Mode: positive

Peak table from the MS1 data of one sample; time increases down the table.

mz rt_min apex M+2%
537.205 14.95 2.1e1 -
586.522 14.95 2.0e1 -
284.912 14.96 3.6e1 -
137.971 14.96 1.6e1 -
304.978 14.96 1.5e1 -
522.512 14.97 3.3e1 -
606.603 14.98 2.9e1 -
644.613 14.98 2.5e1 -
563.534 14.98 1.9e1 -
525.522 14.98 1.4e1 -
438.395 14.98 1.4e1 -
688.687 14.98 1.3e1 -
639.128 14.98 3.5e1 -
546.505 14.98 2.8e1 -
543.194 14.98 2.7e1 -
618.604 14.98 2.6e1 -
485.299 14.98 2.2e1 -
567.572 14.98 1.7e1 -
642.589 14.98 1.1e1 -
612.630 14.98 1.1e1 -
548.519 14.99 2.5e1 -
518.474 14.99 2.4e1 -
634.643 14.99 2.4e1 -
610.636 14.99 2.3e1 -
337.328 14.99 2.0e1 -
660.644 14.99 1.9e1 -
541.569 14.99 1.1e1 -
927.241 14.99 1.0e1 -
125.975 14.99 1.0e1 -
282.911 14.99 1.0e1 -
339.172 15.00 5.1e1 -
580.591 15.00 3.2e1 -
506.476 15.00 2.3e1 -
467.457 15.00 1.4e1 -
544.483 15.00 1.4e1 -
468.277 15.00 1.3e1 -
668.619 15.00 1.2e1 -
507.279 15.01 5.9e1 -
336.331 15.01 4.7e1 -
284.918 15.01 4.3e1 -
